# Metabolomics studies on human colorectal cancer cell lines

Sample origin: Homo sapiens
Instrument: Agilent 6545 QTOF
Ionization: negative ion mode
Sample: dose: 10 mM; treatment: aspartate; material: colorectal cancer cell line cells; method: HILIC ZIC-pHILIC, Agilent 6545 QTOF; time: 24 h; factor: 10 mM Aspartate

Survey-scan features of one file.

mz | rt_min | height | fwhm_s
124.007 | 17.30 | 3.7e5 | 28
79.958 | 17.30 | 4.0e4 | 28
79.968 | 17.31 | 1.8e4 | 28
132.030 | 17.37 | 1.2e6 | 17
132.043 | 17.37 | 4.0e5 | 18
115.004 | 17.37 | 3.6e4 | 18
115.017 | 17.37 | 1.8e4 | 18
114.019 | 17.38 | 1.8e4 | 20
88.041 | 17.39 | 1.9e5 | 18
88.052 | 17.39 | 1.1e5 | 18
287.048 | 17.39 | 1.7e4 | 15
154.012 | 17.45 | 1.4e4 | 22
224.023 | 17.46 | 1.3e4 | 10
323.027 | 17.47 | 3.0e4 | 16
323.048 | 17.48 | 1.6e4 | 16
606.075 | 17.50 | 4.1e5 | 19
613.139 | 17.50 | 1.6e4 | 18
608.101 | 17.51 | 1.2e4 | 11
628.056 | 17.53 | 5.6e4 | 20
710.047 | 17.57 | 1.9e4 | 20
650.038 | 17.60 | 1.6e4 | 17
131.046 | 17.63 | 1.4e4 | 14
214.066 | 17.65 | 2.9e4 | 17
214.048 | 17.67 | 5.5e4 | 17
147.030 | 17.74 | 1.5e4 | 20
117.019 | 17.75 | 2.6e4 | 16
228.931 | 17.85 | 1.3e4 | 40
104.035 | 18.00 | 1.2e5 | 18
104.048 | 18.01 | 5.8e4 | 19
294.903 | 18.03 | 1.5e4 | 32
122.982 | 18.04 | 1.5e4 | 78
122.967 | 18.05 | 2.8e4 | 78
188.939 | 18.05 | 1.7e4 | 80
78.960 | 18.35 | 3.8e4 | 20
96.971 | 18.36 | 2.6e4 | 16
78.970 | 18.36 | 2.0e4 | 22
96.981 | 18.36 | 1.8e4 | 16
527.970 | 18.40 | 1.3e4 | 19
505.988 | 18.49 | 4.4e4 | 18
96.977 | 18.51 | 1.3e4 | 16
333.059 | 18.58 | 1.8e4 | 18
89.036 | 18.69 | 1.6e4 | 19
133.014 | 18.71 | 6.6e5 | 14
89.024 | 18.73 | 2.9e4 | 19
133.027 | 18.74 | 2.4e5 | 19
115.004 | 18.74 | 1.1e5 | 19
115.016 | 18.74 | 5.4e4 | 18
71.014 | 18.74 | 2.5e4 | 18
134.018 | 18.75 | 2.3e4 | 17
565.049 | 18.89 | 1.8e4 | 19
362.050 | 19.14 | 1.4e4 | 18
259.020 | 19.23 | 3.3e4 | 24
172.958 | 19.33 | 1.4e5 | 46
172.973 | 19.33 | 6.9e4 | 47
232.943 | 19.33 | 2.6e4 | 41
154.947 | 19.34 | 9.5e4 | 51
154.962 | 19.34 | 5.1e4 | 48
232.924 | 19.34 | 4.9e4 | 42
136.937 | 19.37 | 2.3e4 | 47
173.958 | 19.39 | 1.7e4 | 43
174.957 | 19.41 | 1.2e4 | 46
61.989 | 19.50 | 1.6e4 | 36
360.122 | 19.62 | 2.2e4 | 20
125.038 | 19.62 | 1.3e4 | 24
201.037 | 19.63 | 1.7e4 | 23
179.089 | 19.64 | 4.0e5 | 16
180.076 | 19.64 | 8.1e4 | 24
359.140 | 19.64 | 7.8e4 | 20
87.009 | 19.64 | 6.3e4 | 24
154.062 | 19.64 | 5.6e4 | 31
154.077 | 19.64 | 2.9e4 | 30
283.029 | 19.64 | 2.5e4 | 18
367.105 | 19.64 | 1.9e4 | 14
283.048 | 19.64 | 1.3e4 | 20
179.056 | 19.66 | 3.2e6 | 25
359.118 | 19.66 | 1.5e5 | 20
161.045 | 19.66 | 1.1e5 | 25
87.021 | 19.66 | 3.1e4 | 24
99.009 | 19.66 | 2.6e4 | 26
239.022 | 19.66 | 1.7e4 | 29
141.019 | 19.66 | 1.4e4 | 24
161.060 | 19.67 | 5.6e4 | 24
117.019 | 19.67 | 1.6e4 | 24
99.021 | 19.68 | 1.4e4 | 25
221.012 | 19.69 | 1.9e4 | 28
125.024 | 19.70 | 2.6e4 | 24
249.993 | 19.95 | 5.8e4 | 347
249.028 | 19.96 | 4.1e5 | 305
60.993 | 20.48 | 2.9e4 | 88
61.003 | 20.51 | 1.5e4 | 85
160.949 | 20.60 | 1.7e4 | 69
85.030 | 20.66 | 1.5e4 | 20
129.019 | 20.69 | 1.4e4 | 18
111.009 | 20.72 | 2.2e4 | 19
191.020 | 20.73 | 1.2e5 | 19
191.037 | 20.74 | 5.9e4 | 18
96.960 | 20.87 | 1.2e4 | 18
259.012 | 21.32 | 1.8e4 | 21
579.027 | 21.79 | 1.8e4 | 20
198.954 | 22.14 | 1.3e4 | 427
249.023 | 22.29 | 4.4e5 | 42
352.076 | 22.48 | 1.6e4 | 117
417.096 | 22.53 | 1.3e4 | 60
136.951 | 22.64 | 1.4e4 | 170
288.949 | 22.65 | 1.3e4 | 142
172.958 | 22.68 | 1.9e5 | 177
154.962 | 22.69 | 6.1e4 | 179
154.947 | 22.70 | 1.2e5 | 179
173.957 | 22.85 | 2.2e4 | 165
172.973 | 22.88 | 9.6e4 | 176
232.943 | 22.91 | 3.1e4 | 164
174.957 | 22.94 | 1.5e4 | 168
249.016 | 23.18 | 3.8e5 | 19
417.096 | 23.23 | 1.4e4 | 54
232.924 | 23.50 | 5.9e4 | 163
136.937 | 23.50 | 2.9e4 | 170
292.891 | 23.50 | 1.8e4 | 137
155.947 | 23.50 | 1.3e4 | 170
350.861 | 24.02 | 1.4e4 | 55
99.926 | 24.15 | 2.1e4 | 60
272.902 | 24.21 | 3.9e4 | 64
273.883 | 24.21 | 1.9e4 | 62
116.928 | 24.22 | 1.3e5 | 57
195.905 | 24.25 | 5.7e4 | 64
194.906 | 24.28 | 3.6e5 | 64
194.922 | 24.28 | 1.8e5 | 62
272.883 | 24.28 | 7.9e4 | 64
176.912 | 24.30 | 2.3e4 | 64
116.941 | 24.32 | 6.3e4 | 56
176.895 | 24.32 | 4.6e4 | 63
196.906 | 24.32 | 2.8e4 | 65
192.911 | 24.32 | 2.1e4 | 57
117.928 | 24.32 | 1.7e4 | 55
484.903 | 24.81 | 1.8e4 | 13
407.925 | 25.34 | 2.0e4 | 3
484.903 | 25.78 | 3.3e4 | 60
407.925 | 25.80 | 2.1e4 | 11
328.924 | 25.88 | 2.2e4 | 158
191.019 | 26.19 | 1.5e4 | 158
388.913 | 26.50 | 1.4e4 | 49
588.854 | 26.51 | 1.2e4 | 116
435.105 | 26.96 | 2.8e4 | 37
252.015 | 27.21 | 5.7e4 | 190
407.925 | 27.21 | 3.0e4 | 5
466.868 | 27.22 | 1.6e4 | 137
417.096 | 27.26 | 1.4e4 | 76
407.903 | 27.29 | 5.9e4 | 182
562.858 | 27.29 | 3.1e4 | 120
252.034 | 27.32 | 2.9e4 | 168
388.891 | 27.32 | 2.7e4 | 170
164.035 | 27.34 | 1.4e4 | 187
484.903 | 27.39 | 5.7e4 | 103
435.083 | 27.39 | 5.6e4 | 145
408.902 | 27.43 | 4.8e4 | 183
388.913 | 27.46 | 1.4e4 | 48
406.923 | 27.48 | 1.5e5 | 179
406.901 | 27.49 | 2.8e5 | 183
484.879 | 27.49 | 1.2e5 | 143
435.106 | 27.50 | 2.9e4 | 57
486.879 | 27.52 | 2.6e4 | 137
436.087 | 27.58 | 1.5e4 | 131
411.091 | 27.78 | 2.8e4 | 69
237.143 | 27.82 | 2.7e4 | 98
417.096 | 27.92 | 1.5e4 | 19
237.124 | 27.95 | 5.7e4 | 100
239.140 | 27.99 | 2.1e4 | 132
292.911 | 28.06 | 1.3e4 | 7
173.974 | 28.48 | 1.3e4 | 47
173.957 | 28.49 | 2.7e4 | 46
136.951 | 28.49 | 1.7e4 | 49
174.958 | 28.52 | 1.8e4 | 45
417.096 | 28.52 | 1.2e4 | 9
154.962 | 28.56 | 6.6e4 | 51
155.947 | 28.57 | 1.5e4 | 49
172.973 | 28.58 | 1.1e5 | 47
172.958 | 28.59 | 2.3e5 | 47
154.947 | 28.64 | 1.3e5 | 49
136.937 | 28.65 | 3.4e4 | 50
116.928 | 28.71 | 2.1e4 | 4
194.905 | 28.72 | 1.4e5 | 3
194.922 | 28.72 | 7.2e4 | 3
188.035 | 28.72 | 5.8e4 | 3
144.045 | 28.72 | 5.5e4 | 4
188.051 | 28.72 | 3.0e4 | 3
144.060 | 28.72 | 2.9e4 | 4
170.997 | 28.72 | 2.2e4 | 5
176.895 | 28.72 | 1.8e4 | 3
223.170 | 28.72 | 1.6e4 | 5
267.160 | 28.72 | 1.5e4 | 4
188.981 | 28.72 | 1.4e4 | 3
293.175 | 28.72 | 1.3e4 | 9
406.900 | 28.73 | 6.8e4 | 4
272.882 | 28.73 | 4.8e4 | 7
406.922 | 28.73 | 3.3e4 | 4
484.902 | 28.73 | 2.4e4 | 5
272.901 | 28.73 | 2.3e4 | 7
230.986 | 28.73 | 2.1e4 | 6
288.974 | 28.73 | 2.1e4 | 5
238.978 | 28.73 | 1.9e4 | 4
130.992 | 28.73 | 1.3e4 | 5
